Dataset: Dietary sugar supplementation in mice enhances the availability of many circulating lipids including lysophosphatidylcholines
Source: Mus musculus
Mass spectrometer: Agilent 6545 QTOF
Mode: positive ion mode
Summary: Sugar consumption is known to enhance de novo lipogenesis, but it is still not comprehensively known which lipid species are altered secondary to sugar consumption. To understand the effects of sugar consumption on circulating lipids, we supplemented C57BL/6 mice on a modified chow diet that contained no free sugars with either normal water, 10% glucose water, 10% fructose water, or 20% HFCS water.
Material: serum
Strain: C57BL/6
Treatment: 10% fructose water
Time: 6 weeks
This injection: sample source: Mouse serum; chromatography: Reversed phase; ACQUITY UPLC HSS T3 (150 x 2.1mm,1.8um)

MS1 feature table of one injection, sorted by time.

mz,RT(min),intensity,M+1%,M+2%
458.3,1.66,3.5e2,-,-
216.2,1.67,7.0e2,-,-
212.2,1.67,6.6e2,-,-
165.1,1.67,3.8e2,-,-
345.2,1.67,5.6e2,-,-
310.2,1.67,4.0e2,-,-
389.3,1.67,3.9e2,-,-
760.5,1.67,3.8e2,-,-
254.1,1.67,3.8e2,-,-
588.8,1.67,3.7e2,-,-
445.6,1.68,1.1e3,-,-
668.5,1.68,8.3e2,-,-
196.2,1.68,5.5e2,-,-
240.2,1.68,5.5e2,-,-
212.2,1.68,4.0e2,-,-
668.0,1.69,7.9e2,43,-
219.2,1.70,3.6e2,-,-
616.8,1.71,7.5e2,-,-
231.1,1.71,5.0e2,-,-
323.3,1.71,4.4e2,-,-
220.1,1.72,1.1e3,-,-
248.2,1.72,3.9e2,-,-
378.3,1.72,3.8e2,-,-
198.2,1.73,1.9e3,-,-
334.3,1.73,1.3e3,27,-
227.2,1.73,7.2e2,-,-
403.2,1.73,4.7e2,-,-
207.1,1.73,3.6e2,-,-
266.2,1.74,1.9e3,-,-
208.2,1.74,9.6e2,-,-
446.0,1.74,8.8e2,-,-
163.1,1.74,5.7e2,-,-
265.1,1.74,5.7e2,-,-
230.2,1.75,1.3e3,-,-
236.2,1.75,6.1e2,-,-
180.2,1.75,4.8e2,-,-
472.3,1.75,3.5e2,-,-
990.7,1.76,3.5e2,-,-
244.2,1.77,8.1e2,-,-
282.3,1.77,3.8e2,-,-
214.2,1.77,9.0e2,-,-
225.1,1.77,8.4e2,-,-
428.3,1.77,4.7e2,-,-
315.2,1.77,4.6e2,-,-
278.2,1.78,4.7e2,-,-
449.1,1.79,1.7e3,19,-
184.2,1.79,8.4e2,-,-
161.1,1.79,5.9e2,-,-
389.6,1.79,5.6e2,-,-
293.2,1.79,5.0e2,-,-
369.3,1.79,4.7e2,-,-
175.1,1.80,7.9e2,-,-
181.2,1.80,7.9e2,-,-
255.1,1.80,7.7e2,-,-
538.3,1.80,6.9e2,-,-
209.2,1.81,7.5e2,-,-
209.2,1.81,5.9e2,-,-
243.1,1.81,5.8e2,-,-
552.3,1.81,4.0e2,-,-
316.2,1.81,3.9e2,-,-
393.1,1.81,3.7e2,-,-
466.2,1.82,1.0e3,-,-
452.2,1.82,7.2e2,-,-
292.2,1.82,6.1e2,-,-
473.1,1.82,6.0e2,-,-
212.2,1.82,4.1e2,-,-
583.9,1.83,2.4e3,-,-
179.1,1.83,5.7e2,-,-
183.2,1.84,3.6e2,-,-
240.2,1.85,3.6e2,-,-
274.2,1.86,9.8e2,-,-
221.2,1.86,4.3e2,-,-
716.4,1.86,3.4e2,-,-
197.2,1.86,8.5e2,-,-
280.3,1.86,6.8e2,-,-
239.2,1.87,9.0e2,-,-
279.2,1.87,3.6e2,-,-
193.2,1.88,1.8e3,20,-
250.2,1.88,1.7e3,-,-
748.8,1.88,1.3e3,-,-
398.3,1.88,1.0e3,-,-
257.2,1.88,6.8e2,-,-
1474.7,1.88,4.7e2,-,-
249.2,1.88,4.0e2,-,-
175.1,1.89,1.7e3,19,-
166.1,1.89,8.7e2,-,-
248.2,1.89,5.5e2,-,-
447.3,1.89,5.3e2,-,-
165.2,1.89,4.9e2,-,-
211.2,1.90,1.6e3,-,-
261.1,1.90,1.6e3,-,-
200.2,1.90,1.4e3,-,-
351.2,1.90,1.2e3,-,-
239.2,1.90,8.9e2,-,-
512.3,1.90,5.7e2,-,-
240.2,1.90,5.4e2,-,-
704.9,1.90,5.3e2,-,-
713.4,1.91,2.1e3,46,-
357.2,1.91,8.9e2,-,-
225.2,1.91,4.4e2,-,-
